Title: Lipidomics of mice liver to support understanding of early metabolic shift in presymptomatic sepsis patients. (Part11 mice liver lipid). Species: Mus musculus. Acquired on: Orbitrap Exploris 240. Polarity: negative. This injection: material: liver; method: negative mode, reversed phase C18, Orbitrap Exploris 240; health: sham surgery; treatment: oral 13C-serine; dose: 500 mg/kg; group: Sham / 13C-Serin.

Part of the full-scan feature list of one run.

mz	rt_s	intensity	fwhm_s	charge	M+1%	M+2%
1040.122	483	2.1e6	10	1	84	102
1050.151	483	1.6e6	7	1	96	88
314.078	484	8.2e5	9	-	-	-
956.231	484	1.0e6	9	-	-	-
315.075	484	5.3e5	10	-	-	-
764.523	485	2.1e7	10	1	51	15
832.510	485	2.1e6	10	1	50	17
887.565	485	7.5e5	9	-	-	-
962.468	485	6.7e5	10	1	56	25
900.498	485	5.2e5	11	1	56	26
894.481	486	1.2e6	10	1	49	21
773.533	487	4.2e5	8	1	44	-
888.569	487	4.1e5	8	1	34	-
896.185	488	4.9e5	9	1	85	69
797.604	488	2.2e6	10	1	46	13
789.144	488	8.8e5	7	1	73	53
743.139	489	1.1e7	8	1	70	55
833.189	489	1.3e6	8	1	73	58
903.152	489	4.0e5	10	1	80	74
869.165	490	1.1e6	9	1	85	99
947.181	490	8.8e5	11	1	78	70
852.575	491	9.4e5	16	1	49	-
714.507	492	1.6e7	9	1	49	14
782.495	492	1.5e6	9	1	48	15
854.589	492	5.1e5	11	1	43	21
844.465	492	9.1e5	9	1	49	19
912.452	492	5.5e5	9	1	50	20
850.482	492	4.3e5	10	1	46	16
828.575	493	4.4e6	10	1	53	15
667.141	494	4.4e5	7	1	64	47
896.562	494	4.4e5	11	1	52	18
746.512	495	1.5e6	9	1	49	14
219.845	504	5.0e5	50	-	-	-
776.523	505	1.1e6	9	1	58	18
840.575	505	9.9e5	10	1	54	17
870.481	507	5.6e5	9	1	54	18
816.576	507	4.3e5	11	1	52	-
740.523	507	8.6e6	9	1	48	15
808.510	507	9.5e5	10	1	51	17
764.523	522	1.0e6	16	1	51	-
816.575	528	1.2e6	11	1	50	18
722.512	537	2.2e6	10	1	48	12
854.591	539	5.1e5	10	-	-	-
1076.537	540	5.6e5	11	1	62	-
946.578	541	1.9e6	11	1	59	22
1008.549	541	1.0e6	11	1	61	25
878.591	542	1.8e7	10	1	57	19
868.562	542	6.6e5	10	1	54	46
1014.565	542	5.3e5	11	1	57	-
817.158	543	5.6e5	8	1	78	69
752.523	544	1.3e6	10	1	47	15
748.528	546	5.5e5	15	1	56	16
778.560	549	3.0e6	11	1	46	13
854.591	560	4.7e5	10	1	56	-
341.049	562	5.0e5	91	-	-	-
256.955	563	1.7e6	46	-	-	-
940.549	565	7.0e5	14	-	-	-
874.569	566	4.6e5	12	1	29	-
872.563	567	2.7e6	12	-	-	-
934.533	567	1.5e6	12	1	48	20
794.547	567	9.1e5	12	1	50	39
1002.520	567	8.0e5	14	-	-	-
804.576	567	2.6e7	12	1	49	15
856.538	567	4.7e5	12	1	50	23
1070.508	568	4.1e5	14	-	-	-
873.566	569	1.4e6	13	-	-	-
807.585	569	9.9e5	12	-	-	-
1003.524	569	4.4e5	13	1	33	-
817.157	570	6.7e5	10	1	78	66
961.212	572	8.3e5	9	1	81	64
206.973	579	1.4e7	5	1	4	2
249.978	579	6.6e6	3	-	-	-
235.926	579	4.2e6	3	-	-	-
239.949	579	3.6e6	3	-	-	-
225.897	579	2.5e6	3	-	-	-
221.025	579	2.4e6	5	1	9	-
231.932	579	1.6e6	3	-	-	-
878.591	579	8.5e5	3	1	61	-
217.866	579	7.6e5	3	-	-	-
671.398	579	7.0e5	3	1	47	41
229.921	579	6.4e5	3	-	-	-
681.427	579	5.4e5	3	1	46	-
661.369	579	4.9e5	3	1	35	70
582.510	580	4.9e6	8	1	41	11
650.497	580	2.4e6	9	1	45	12
572.481	580	1.4e6	10	1	42	36
599.500	580	7.3e5	9	1	46	12
924.585	580	4.3e5	13	-	-	-
988.484	581	4.8e5	12	-	-	-
922.578	582	2.3e6	14	1	57	-
858.526	582	1.7e6	11	1	62	20
984.548	582	1.2e6	11	1	61	-
920.496	582	1.1e6	11	1	61	21
990.566	582	5.9e5	13	-	-	-
926.514	582	4.5e5	14	-	-	-
854.591	583	2.8e7	11	1	54	17
790.539	583	2.5e7	10	1	54	19
1052.536	583	5.6e5	16	-	-	-
202.079	584	9.9e5	13	1	11	-
844.562	584	7.0e5	11	-	-	-
